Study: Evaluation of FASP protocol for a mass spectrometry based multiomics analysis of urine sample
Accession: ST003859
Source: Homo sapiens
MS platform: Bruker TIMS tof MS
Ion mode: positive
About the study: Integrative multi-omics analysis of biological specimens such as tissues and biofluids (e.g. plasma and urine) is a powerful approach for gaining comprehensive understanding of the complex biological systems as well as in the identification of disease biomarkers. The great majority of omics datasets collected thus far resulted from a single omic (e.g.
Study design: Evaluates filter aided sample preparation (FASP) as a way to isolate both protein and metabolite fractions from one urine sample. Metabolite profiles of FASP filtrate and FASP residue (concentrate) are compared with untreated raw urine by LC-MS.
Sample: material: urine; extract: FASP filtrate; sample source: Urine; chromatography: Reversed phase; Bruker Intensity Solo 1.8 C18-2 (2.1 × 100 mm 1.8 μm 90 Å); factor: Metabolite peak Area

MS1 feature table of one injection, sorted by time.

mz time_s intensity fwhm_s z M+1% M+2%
241.140 519 3.0e3 7 - - -
205.083 519 2.3e3 9 - - -
398.248 519 2.0e3 5 - - -
403.228 519 1.9e3 7 1 35 -
574.261 520 1.9e3 7 1 39 -
176.068 520 1.7e3 9 - - -
748.344 520 5.6e3 4 1 52 18
412.210 520 4.4e3 6 1 39 13
207.101 520 3.9e3 14 1 22 -
221.125 520 3.4e3 7 - - -
195.063 520 2.3e3 9 - - -
191.141 520 2.0e3 7 - - -
235.130 521 3.2e3 10 1 15 -
261.118 521 2.1e3 7 - - -
347.217 521 2.1e3 7 - - -
385.143 521 1.8e3 7 - - -
263.135 521 3.1e3 7 - - -
440.273 521 1.8e3 5 1 36 -
565.254 522 8.2e3 6 1 28 -
411.157 522 2.8e3 9 - - -
329.134 522 2.4e3 7 - - -
425.136 522 2.2e3 7 - - -
209.114 522 2.2e3 13 - - -
313.160 523 9.6e3 7 1 24 -
349.232 523 7.8e3 6 1 22 -
253.151 523 7.7e3 6 1 20 -
203.068 523 6.0e3 7 - - -
295.150 523 5.6e3 7 1 23 -
371.163 523 5.5e3 7 - - -
331.171 523 5.0e3 7 1 35 -
367.243 523 4.0e3 7 1 29 -
277.140 523 3.9e3 7 - - -
471.231 523 3.8e3 6 1 31 -
292.114 523 3.1e3 7 - - -
290.171 523 3.0e3 7 - - -
459.231 523 2.8e3 6 - - -
537.226 523 2.2e3 9 - - -
324.103 523 2.1e3 8 - - -
283.202 523 2.0e3 6 - - -
295.202 523 8.4e3 6 1 25 7
603.304 523 7.8e3 6 1 34 13
525.262 523 5.5e3 6 1 27 -
560.299 523 5.2e3 7 1 37 -
585.294 523 2.2e3 6 1 30 -
253.191 523 1.8e3 7 - - -
469.198 524 8.7e3 7 - - -
134.095 524 8.7e3 7 1 12 -
197.126 524 5.2e3 7 1 16 -
509.267 524 4.2e3 9 - - -
429.206 524 3.2e3 7 1 33 -
273.156 524 2.1e3 6 - - -
176.105 524 1.9e3 7 - - -
235.166 525 9.9e3 7 - - -
529.287 525 6.6e3 5 1 33 -
511.277 525 3.5e3 6 1 34 -
203.177 525 2.9e3 8 1 24 -
265.147 525 1.9e3 5 - - -
161.057 525 1.9e3 7 - - -
456.143 525 1.8e3 7 - - -
276.156 525 9.1e3 7 1 20 -
455.217 525 6.3e3 6 1 31 -
253.176 525 4.9e3 7 1 21 -
311.160 525 3.6e3 7 1 22 -
227.125 525 2.9e3 10 - - -
466.201 526 6.8e3 7 1 21 -
363.100 526 5.6e3 7 1 24 -
415.227 526 3.1e3 7 1 31 -
447.217 526 2.6e3 7 - - -
549.153 526 2.2e3 6 1 36 -
355.113 526 6.4e3 7 1 23 -
451.173 526 5.3e3 9 - - -
267.118 526 2.9e3 8 - - -
305.098 526 2.2e3 8 - - -
217.156 526 1.9e3 8 - - -
337.103 526 1.8e3 8 - - -
571.135 526 1.8e3 7 - - -
221.187 527 4.2e3 7 1 19 -
361.196 527 2.7e3 9 - - -
149.058 527 2.3e3 8 - - -
477.256 527 2.2e3 5 1 40 -
236.170 527 1.7e3 7 - - -
133.063 528 8.1e3 9 - - -
411.196 528 6.7e3 7 1 25 -
305.206 528 5.2e3 8 - - -
305.181 528 2.9e3 7 - - -
379.206 528 2.7e3 7 - - -
253.119 528 2.5e3 8 - - -
470.201 528 2.3e3 8 - - -
539.241 528 2.3e3 9 1 33 -
535.185 528 8.7e3 8 1 27 11
481.236 528 7.2e3 8 - - -
400.264 528 4.7e3 6 1 27 -
73.027 528 2.3e3 7 - - -
239.197 528 1.9e3 7 - - -
424.194 529 5.3e3 5 1 26 -
357.242 529 3.5e3 8 - - -
60.080 529 3.3e3 13 - - -
373.123 530 1.8e3 7 - - -
302.719 531 9.4e3 5 - - -
107.047 531 2.9e3 7 - - -
345.201 531 2.8e3 8 - - -
213.182 531 1.8e3 5 - - -
493.183 531 3.5e3 8 - - -
165.089 531 2.8e3 13 - - -
283.162 532 3.8e3 10 1 29 -
557.263 532 6.8e3 7 - - -
239.176 532 4.7e3 8 1 23 -
514.258 532 4.6e3 8 1 27 -
520.216 532 4.4e3 8 1 25 -
261.120 532 4.3e3 7 1 25 -
85.027 532 3.4e3 6 - - -
413.209 532 2.9e3 8 1 23 -
722.310 532 2.9e3 4 1 40 -
476.183 532 1.8e3 11 - - -
287.196 532 1.7e3 19 - - -
523.246 533 7.4e3 8 - - -
744.388 533 2.9e3 4 1 41 -
751.403 533 2.8e3 7 1 53 -
135.115 533 2.7e3 7 - - -
144.079 533 2.1e3 6 - - -
61.009 533 2.1e3 5 - - -
153.125 533 4.4e3 5 - - -
271.202 534 3.2e3 9 - - -
334.199 534 2.6e3 7 - - -
171.135 534 2.3e3 5 - - -
363.211 535 5.1e3 8 - - -
558.282 535 4.9e3 6 1 39 -
201.161 535 4.4e3 7 - - -
219.171 535 3.7e3 8 1 22 -
311.196 535 3.5e3 6 - - -
435.193 535 2.7e3 8 1 35 -
477.166 535 2.6e3 7 - - -
524.249 535 2.5e3 8 - - -
466.310 535 2.4e3 6 1 38 -
317.207 535 2.3e3 8 1 30 -
513.293 535 2.2e3 4 1 29 -
505.236 535 2.2e3 7 1 41 -
430.289 535 2.0e3 6 - - -
506.204 535 1.9e3 8 - - -
563.239 535 6.8e3 6 1 36 -
601.289 535 5.7e3 8 1 41 22
541.257 535 5.2e3 6 1 26 -
489.242 535 3.0e3 8 - - -
279.155 535 2.3e3 7 1 23 -
472.212 535 2.3e3 7 1 30 -
299.196 535 1.9e3 8 - - -
455.183 536 3.6e3 11 1 36 -
239.161 536 3.6e3 11 - - -
354.222 536 3.2e3 6 1 26 -
433.201 536 1.9e3 9 - - -
93.068 536 1.8e3 4 - - -
227.136 536 1.8e3 8 - - -
167.068 536 1.7e3 7 - - -
221.151 536 2.9e3 12 - - -
257.171 536 2.1e3 8 - - -
278.171 537 9.4e3 8 1 16 -
525.262 537 8.5e3 9 1 39 -
345.184 537 3.4e3 13 1 27 -
203.140 537 1.8e3 5 - - -
308.200 537 1.7e3 7 - - -
320.145 538 6.0e3 7 - - -
203.067 538 3.0e3 8 - - -
492.126 538 2.8e3 6 1 35 -
434.175 538 2.4e3 8 - - -
289.212 538 2.0e3 11 1 31 -
349.232 538 9.4e3 8 1 24 -
565.254 538 6.9e3 8 1 38 10
507.252 538 6.1e3 8 1 34 -
505.201 538 5.1e3 8 - - -
367.242 538 3.1e3 8 1 25 -
253.140 538 2.8e3 12 - - -
250.213 538 2.1e3 5 - - -
253.191 538 2.1e3 9 1 28 -
397.180 539 1.9e3 10 - - -
373.142 539 1.7e3 9 - - -
483.227 539 8.3e3 8 1 26 9
307.197 539 7.6e3 8 - - -
415.191 539 3.1e3 9 - - -
420.181 540 5.4e3 8 - - -
267.119 541 7.5e3 9 - - -
343.134 541 6.9e3 7 1 20 -
167.104 541 3.8e3 8 1 15 -
326.192 541 2.8e3 5 - - -
463.186 541 2.4e3 8 - - -
325.124 541 1.8e3 8 - - -
335.217 541 1.7e3 12 - - -
249.108 541 4.2e3 12 - - -
292.188 541 4.1e3 7 - - -
511.247 541 3.7e3 8 1 47 -
259.093 541 3.6e3 10 1 20 -
207.099 541 2.3e3 10 - - -
219.135 541 2.1e3 8 - - -
217.156 541 1.9e3 9 - - -
307.112 541 1.8e3 10 - - -
271.161 542 8.3e3 7 - - -
468.217 542 3.8e3 8 1 28 -
411.157 542 3.2e3 8 - - -
130.048 542 3.2e3 8 - - -
435.123 542 3.0e3 9 1 36 -
233.151 542 2.6e3 8 - - -
130.063 542 2.0e3 8 - - -
467.193 542 1.9e3 9 - - -
293.143 542 2.5e3 6 - - -
383.092 543 2.0e3 8 - - -
644.273 544 3.1e3 8 - - -
358.253 544 2.0e3 5 1 30 -
344.238 546 9.3e3 6 1 21 -
486.168 546 4.5e3 8 1 35 -
466.192 547 9.5e3 10 - - -
288.155 547 5.6e3 9 1 29 -
927.363 547 1.9e3 7 1 58 -
423.159 547 1.7e3 11 - - -
504.274 547 7.7e3 6 1 31 -
491.257 547 4.5e3 7 - - -
513.292 547 4.3e3 6 1 38 14
435.217 548 8.2e3 8 1 23 8
381.186 548 5.3e3 8 1 28 -
524.242 548 3.9e3 7 - - -
205.156 548 3.7e3 9 - - -
452.243 548 3.6e3 7 1 25 -
202.214 548 3.3e3 5 1 19 -
265.140 548 2.2e3 10 - - -
255.156 549 6.7e3 9 1 21 22
533.265 549 4.3e3 7 1 26 -
226.141 549 2.6e3 7 - - -
219.099 549 2.6e3 7 - - -
509.266 549 2.0e3 8 - - -
247.129 549 2.3e3 10 - - -
751.403 549 1.8e3 11 - - -
292.154 550 6.4e3 6 - - -
299.233 550 4.6e3 7 1 30 -
281.223 550 3.6e3 7 - - -
333.238 550 3.0e3 13 1 33 -
275.127 550 2.6e3 6 - - -
314.729 550 2.0e3 8 - - -
297.217 550 5.3e3 8 1 31 -
316.190 550 5.3e3 6 - - -
326.228 550 5.2e3 11 1 28 -
473.247 550 4.4e3 7 1 31 -
549.260 550 2.8e3 7 1 37 -
463.151 550 2.2e3 9 - - -
313.212 551 8.6e3 10 - - -
604.308 551 2.0e3 5 - - -
295.202 551 5.3e3 9 - - -
489.242 551 4.9e3 10 - - -
350.236 551 4.8e3 6 - - -
290.265 551 3.6e3 5 1 22 -
585.294 551 3.5e3 4 - - -
508.256 551 3.5e3 10 - - -
290.138 551 1.8e3 6 - - -
478.164 552 8.8e3 15 1 30 -
301.212 552 8.6e3 9 - - -
521.231 552 3.2e3 8 1 43 -
94.031 552 2.6e3 5 - - -
283.202 552 2.0e3 10 - - -
272.146 553 3.8e3 8 1 17 61
413.173 553 2.5e3 11 - - -
527.271 553 3.7e3 11 1 36 -
219.171 553 2.6e3 6 - - -
317.207 554 2.9e3 9 - - -
251.176 554 2.5e3 9 - - -
330.210 555 5.8e3 4 - - -
311.196 555 3.9e3 9 - - -
299.196 555 2.7e3 9 1 31 -
203.068 555 2.2e3 8 - - -
173.057 555 2.1e3 4 - - -
558.283 555 2.0e3 9 - - -
450.170 555 5.1e3 9 1 21 -
700.381 555 3.4e3 6 1 41 -
519.143 555 3.0e3 9 1 32 -
170.058 556 4.2e3 8 - - -
319.222 556 3.9e3 10 1 32 -
262.234 556 3.6e3 4 1 21 -
161.057 556 1.9e3 8 - - -
603.304 557 6.0e3 4 - - -
566.258 557 5.4e3 10 - - -
302.216 557 2.0e3 6 - - -
429.168 557 2.0e3 10 1 40 -
379.206 557 1.9e3 7 - - -
1065.513 557 1.7e3 6 1 76 -
269.186 557 5.2e3 8 1 24 -
320.145 557 2.2e3 7 - - -
213.146 558 9.4e3 9 1 14 -
195.135 558 9.0e3 7 1 15 -
411.157 558 9.0e3 7 1 23 -
287.197 558 6.3e3 7 - - -
389.175 558 4.0e3 7 - - -
503.219 558 2.2e3 7 1 52 -
406.202 558 2.2e3 7 - - -
440.241 558 2.1e3 7 - - -
253.150 558 1.8e3 7 - - -
382.253 559 2.0e3 5 - - -
233.078 560 3.3e3 9 - - -
579.174 560 2.7e3 3 - - -
501.132 560 2.4e3 9 1 44 -
235.129 560 1.9e3 18 - - -
221.078 561 6.2e3 9 - - -
541.124 561 5.6e3 9 1 30 -
307.092 561 3.0e3 8 - - -
343.113 561 2.8e3 9 1 25 -
536.170 561 2.7e3 8 - - -
76.038 561 2.6e3 7 - - -
225.107 561 2.1e3 6 - - -
115.053 561 2.0e3 9 - - -
200.126 561 6.0e3 7 - - -
315.129 561 2.8e3 5 1 24 -
397.228 561 2.6e3 6 - - -
466.310 562 3.0e3 7 1 45 -
500.278 562 6.3e3 4 1 28 10
543.284 562 6.0e3 8 1 37 -
450.210 562 2.4e3 7 1 39 -
351.248 563 1.8e3 7 - - -
274.180 563 9.7e3 4 1 20 -
602.291 563 8.0e3 8 - - -
204.084 563 5.6e3 9 - - -
229.122 563 2.8e3 6 - - -
483.252 563 2.5e3 9 1 42 -
506.289 563 2.2e3 6 1 38 -
307.222 563 1.9e3 8 - - -
297.164 564 2.6e3 7 - - -
412.279 564 2.1e3 11 - - -
486.167 564 2.0e3 8 1 29 -
442.165 564 1.8e3 8 - - -
297.176 564 2.9e3 9 - - -
305.207 564 2.9e3 7 - - -
489.225 565 1.9e3 7 - - -
527.278 566 9.6e3 6 1 31 9
239.161 566 3.1e3 16 1 23 -
254.195 566 2.5e3 8 - - -
253.177 566 2.0e3 9 - - -
415.189 566 1.8e3 9 - - -
263.160 566 2.6e3 7 - - -
289.212 567 5.4e3 8 1 28 -
272.205 567 3.9e3 7 - - -
506.237 567 3.0e3 9 - - -
449.245 567 1.8e3 8 1 40 -
462.170 568 7.2e3 9 1 32 -
223.093 568 4.0e3 9 - - -
257.171 568 2.0e3 5 - - -
430.289 568 3.5e3 9 - - -
307.159 569 3.5e3 8 1 20 -
421.105 569 3.5e3 9 - - -
518.289 569 2.7e3 5 1 32 -
468.217 570 1.8e3 7 - - -
345.165 570 3.5e3 8 1 37 -
325.160 571 1.8e3 6 - - -
450.209 571 2.2e3 5 1 36 -
343.132 571 2.0e3 11 - - -
201.052 572 3.7e3 7 - - -
339.118 572 2.2e3 10 - - -
277.140 573 8.6e3 9 1 20 -
334.124 573 5.2e3 9 1 19 -
165.089 573 4.4e3 9 1 19 -
454.176 573 3.5e3 9 1 46 11
279.155 573 3.1e3 9 - - -
399.196 573 2.8e3 10 - - -
259.129 573 2.6e3 8 - - -
284.124 573 2.6e3 8 - - -
477.167 573 2.5e3 9 - - -
453.168 573 2.5e3 8 - - -
457.199 573 2.4e3 5 - - -
268.151 573 2.3e3 9 1 25 -
130.048 573 2.2e3 9 - - -
237.145 573 6.1e3 9 - - -
241.177 573 2.0e3 10 - - -
318.206 574 3.2e3 5 1 24 -
311.157 574 5.8e3 8 1 25 18
302.171 574 4.7e3 10 1 24 -
477.188 574 3.6e3 6 - - -
255.207 574 2.9e3 11 - - -
335.181 574 2.2e3 7 1 26 -
356.238 574 1.8e3 7 1 29 -
181.083 575 2.9e3 8 - - -
305.207 575 3.5e3 8 1 32 -
232.982 575 3.3e3 31 - - -
288.200 576 6.5e3 8 - - -
498.263 576 5.2e3 8 - - -
541.268 576 2.6e3 9 - - -
220.094 576 2.0e3 9 - - -
362.230 576 1.7e3 7 - - -
215.161 577 2.0e3 9 - - -
465.242 577 7.6e3 8 - - -
260.255 577 2.8e3 4 - - -
551.202 577 1.7e3 8 1 39 -
363.212 578 4.1e3 8 - - -
315.227 578 2.9e3 10 - - -
492.215 578 1.7e3 3 - - -
333.238 578 3.6e3 10 1 36 -
510.271 578 3.1e3 9 - - -
197.078 578 2.3e3 7 - - -
269.171 578 1.9e3 5 - - -
464.230 579 2.9e3 8 - - -
553.287 579 2.4e3 6 - - -
349.232 580 7.1e3 10 1 32 6
503.218 580 6.1e3 8 1 31 -
525.262 580 5.3e3 5 1 28 -
547.244 580 2.7e3 10 1 34 -
269.186 581 4.0e3 9 1 24 -
268.097 581 2.7e3 9 - - -
233.077 581 1.7e3 10 - - -
